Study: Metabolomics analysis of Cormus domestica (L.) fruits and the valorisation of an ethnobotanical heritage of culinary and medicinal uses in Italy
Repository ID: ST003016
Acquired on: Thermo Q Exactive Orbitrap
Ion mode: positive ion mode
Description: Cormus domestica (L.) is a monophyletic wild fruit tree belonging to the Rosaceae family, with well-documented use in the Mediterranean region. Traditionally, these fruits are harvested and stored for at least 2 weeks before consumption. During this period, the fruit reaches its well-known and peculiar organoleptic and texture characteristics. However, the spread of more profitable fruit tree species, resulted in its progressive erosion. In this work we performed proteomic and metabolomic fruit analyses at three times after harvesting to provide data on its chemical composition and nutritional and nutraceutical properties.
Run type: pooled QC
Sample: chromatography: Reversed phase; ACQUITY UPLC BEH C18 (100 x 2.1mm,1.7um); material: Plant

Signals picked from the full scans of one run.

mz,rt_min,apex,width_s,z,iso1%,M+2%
524.443,9.49,1.4e6,2,1,32,-
281.172,9.50,9.0e6,3,1,16,-
280.261,9.50,4.7e6,3,1,19,-
259.190,9.50,3.1e6,3,1,12,-
240.268,9.50,1.4e6,3,-,-,-
93.054,9.51,1.2e6,233,-,-,-
536.430,9.51,1.7e6,2,1,36,-
387.077,9.51,1.6e6,2,1,22,64
288.253,9.51,1.5e6,3,-,-,-
395.138,9.51,1.2e6,2,-,-,-
323.219,9.51,1.2e6,3,-,-,-
317.115,9.52,6.5e6,3,1,16,7
338.232,9.52,3.9e6,3,1,19,-
363.111,9.52,3.0e6,3,1,19,-
369.128,9.52,2.4e6,3,1,21,-
121.028,9.52,1.5e6,3,-,-,-
324.216,9.52,5.4e6,3,1,22,-
310.235,9.52,2.5e6,3,1,18,-
310.201,9.52,1.4e6,3,-,-,-
265.177,9.53,1.2e6,3,-,-,-
251.200,9.53,6.9e6,3,1,17,-
377.266,9.53,2.6e6,4,1,20,-
191.179,9.53,1.4e6,3,-,-,-
338.266,9.54,7.0e6,3,1,18,-
347.255,9.54,1.6e6,3,-,-,-
292.224,9.54,1.1e6,2,-,-,-
315.193,9.55,1.1e6,4,-,-,-
493.328,9.56,1.6e6,3,1,30,-
141.958,9.56,1.5e6,9,-,-,-
293.245,9.58,1.5e6,3,-,-,-
374.326,9.58,1.0e6,3,-,-,-
90.976,9.58,6.0e6,33,-,-,-
359.255,9.58,1.0e6,3,-,-,-
361.222,9.59,4.5e6,3,1,20,-
378.248,9.59,1.5e6,2,-,-,-
273.185,9.59,9.8e6,3,1,20,-
320.256,9.60,2.3e6,4,1,20,-
346.310,9.60,1.5e6,2,1,24,-
293.172,9.60,3.9e6,2,1,14,-
333.203,9.60,2.5e6,3,1,19,-
495.344,9.60,1.5e6,3,1,36,-
473.362,9.60,1.1e6,3,1,27,-
200.201,9.61,1.0e7,2,1,12,-
222.182,9.61,5.2e6,3,1,12,-
258.279,9.61,4.6e6,3,1,17,-
317.208,9.61,3.1e6,3,1,24,-
277.216,9.61,3.1e6,3,1,21,-
295.187,9.62,2.1e6,3,1,19,-
393.260,9.62,1.3e6,4,-,-,-
273.206,9.62,1.1e6,2,-,-,-
293.208,9.62,6.8e6,3,1,18,-
348.326,9.62,5.2e6,3,1,23,-
285.242,9.62,3.3e6,3,1,21,-
91.054,9.62,3.2e6,3,-,-,-
271.226,9.62,2.2e6,3,1,20,-
83.082,9.62,1.7e6,3,-,-,-
91.052,9.62,1.6e6,3,-,-,-
240.268,9.62,1.0e6,3,-,-,-
287.198,9.65,1.4e6,3,-,-,-
455.351,9.66,1.7e6,3,1,32,-
473.362,9.67,2.3e6,3,1,34,-
162.991,9.67,1.3e6,9,-,-,-
365.266,9.67,4.0e6,6,1,20,-
495.344,9.67,1.2e6,3,-,-,-
318.240,9.68,2.6e6,5,1,20,-
284.331,9.68,1.2e6,3,1,23,-
311.219,9.69,2.5e6,3,1,16,-
279.193,9.69,2.0e6,3,1,17,27
257.211,9.69,1.2e6,3,-,-,-
235.166,9.70,1.2e6,2,-,-,-
303.169,9.70,1.1e6,2,-,-,-
379.281,9.71,1.2e6,4,1,22,-
299.258,9.71,1.3e6,3,1,27,-
321.240,9.72,9.5e6,3,1,19,-
313.273,9.72,2.5e6,3,1,20,-
265.177,9.72,1.6e6,2,-,-,-
281.247,9.72,1.2e6,6,-,-,-
157.083,9.72,1.5e6,50,-,-,-
467.349,9.72,1.4e6,2,1,35,-
185.114,9.72,1.2e6,51,-,-,-
320.256,9.73,5.7e6,3,1,19,-
280.263,9.73,3.1e6,3,-,-,-
214.216,9.73,1.9e6,3,-,-,-
315.193,9.75,7.6e6,2,1,21,-
310.237,9.75,3.4e6,2,1,25,-
345.203,9.75,1.4e6,4,-,-,-
311.162,9.75,1.2e6,2,-,-,-
340.282,9.75,8.2e6,3,1,20,-
231.159,9.75,2.5e6,2,-,-,-
255.232,9.75,2.2e6,4,1,18,-
139.112,9.75,1.4e6,3,-,-,-
302.232,9.75,1.4e6,2,-,-,-
107.049,9.75,1.3e6,3,-,-,-
511.339,9.75,1.1e6,2,1,36,-
228.232,9.75,1.0e6,3,-,-,-
361.271,9.76,4.7e6,3,1,24,-
290.232,9.76,4.0e6,2,-,-,-
349.234,9.76,2.9e6,4,1,22,-
291.193,9.76,1.5e6,4,-,-,-
339.289,9.76,2.8e6,3,1,21,-
466.292,9.76,1.2e6,2,-,-,-
334.310,9.76,1.0e6,2,-,-,-
283.149,9.77,3.9e6,3,1,13,-
305.131,9.77,2.7e6,3,1,15,-
179.143,9.77,1.8e6,2,-,-,-
309.242,9.77,1.6e6,3,-,-,-
269.208,9.77,7.8e6,3,1,15,-
277.216,9.77,7.7e6,2,1,17,-
339.190,9.77,2.5e6,2,1,18,-
434.256,9.77,2.1e6,3,2,50,-
247.226,9.77,1.5e6,2,-,-,-
431.778,9.77,1.4e6,2,2,50,-
412.243,9.77,1.3e6,3,2,54,-
107.070,9.77,1.0e6,3,-,-,-
478.282,9.78,3.3e6,2,2,51,-
456.269,9.78,2.8e6,3,2,56,-
475.804,9.78,2.4e6,2,2,53,-
453.791,9.78,2.3e6,2,2,43,-
224.056,9.78,1.2e6,2,-,-,-
375.214,9.78,1.1e6,3,-,-,-
495.343,9.78,1.1e6,3,2,49,-
500.295,9.78,3.7e6,2,2,51,-
497.817,9.78,2.9e6,2,2,51,-
519.831,9.78,2.6e6,2,2,48,-
517.353,9.78,1.1e6,2,2,69,-
342.300,9.79,2.9e6,3,1,25,-
522.308,9.79,2.8e6,3,2,65,-
544.321,9.79,2.1e6,2,2,65,-
541.844,9.79,2.0e6,3,2,66,-
563.857,9.79,1.7e6,2,2,68,-
588.347,9.79,1.4e6,2,2,54,-
566.334,9.79,1.9e6,3,2,66,-
585.870,9.79,1.2e6,2,2,61,-
304.248,9.80,3.7e6,3,1,18,-
287.221,9.80,2.1e6,3,-,-,-
332.279,9.80,1.0e6,2,-,-,-
199.169,9.80,7.7e6,3,1,13,-
111.117,9.80,4.0e6,3,1,11,-
162.991,9.80,1.2e6,2,-,-,-
439.339,9.81,1.3e6,3,1,27,-
300.290,9.81,1.2e6,3,-,-,-
313.235,9.81,3.4e6,2,1,18,-
310.169,9.81,1.2e6,2,-,-,-
493.328,9.82,5.7e6,3,1,33,-
273.206,9.82,5.0e6,3,1,14,-
296.230,9.82,4.1e6,2,1,8,-
471.346,9.82,1.8e6,3,1,32,-
315.156,9.83,2.3e6,2,1,20,-
393.261,9.83,2.1e6,3,1,23,-
311.126,9.83,1.7e6,5,-,-,-
357.261,9.84,2.1e6,3,1,24,-
335.219,9.84,1.7e6,3,-,-,-
341.206,9.84,3.3e6,3,1,19,-
381.194,9.84,1.2e6,3,1,25,-
525.354,9.85,2.6e6,2,1,36,-
331.187,9.85,1.2e6,2,-,-,-
320.256,9.85,2.7e6,2,1,22,-
401.287,9.86,1.3e6,2,-,-,-
297.204,9.86,1.2e6,2,-,-,-
113.096,9.86,1.0e6,8,-,-,-
330.336,9.86,4.1e6,3,1,20,-
269.208,9.86,2.2e6,3,-,-,-
375.214,9.86,1.6e6,2,1,23,-
318.212,9.87,5.3e6,5,-,-,-
312.253,9.87,2.8e6,2,1,22,-
183.101,9.87,1.8e6,3,-,-,-
141.958,9.87,1.4e6,10,-,-,-
298.347,9.87,1.1e6,3,-,-,-
551.318,9.87,6.0e6,4,1,32,7
395.276,9.87,2.0e6,3,1,23,-
226.159,9.87,1.2e6,3,-,-,-
419.240,9.88,3.8e6,2,1,26,-
448.290,9.88,1.4e6,2,1,23,-
595.344,9.88,6.7e6,3,1,33,7
463.266,9.88,6.3e6,4,1,30,-
827.439,9.88,3.2e6,2,1,43,-
329.159,9.88,2.6e6,2,1,15,-
441.188,9.88,2.2e6,2,1,21,-
293.208,9.88,1.8e6,3,-,-,-
462.306,9.88,1.7e6,2,-,-,-
493.201,9.88,1.1e6,2,-,-,-
639.371,9.89,6.7e6,3,1,34,7
507.292,9.89,5.5e6,5,1,29,-
763.460,9.89,2.7e6,2,1,50,-
634.415,9.89,1.8e6,4,-,-,-
502.337,9.89,1.3e6,3,1,33,-
227.128,9.90,8.7e6,2,1,13,-
121.065,9.90,2.5e6,3,-,-,-
384.310,9.90,2.1e6,2,1,26,-
377.208,9.90,2.1e6,2,1,19,-
165.091,9.90,1.1e6,3,-,-,-
683.397,9.90,5.2e6,3,1,38,11
727.423,9.90,3.8e6,3,1,37,12
678.442,9.90,1.9e6,3,1,38,-
339.253,9.90,1.6e6,2,-,-,-
368.279,9.90,1.6e6,2,-,-,-
375.206,9.90,1.3e6,3,2,51,-
371.326,9.91,3.9e6,3,1,27,-
397.219,9.91,2.3e6,3,2,47,-
546.363,9.91,2.0e6,4,1,32,-
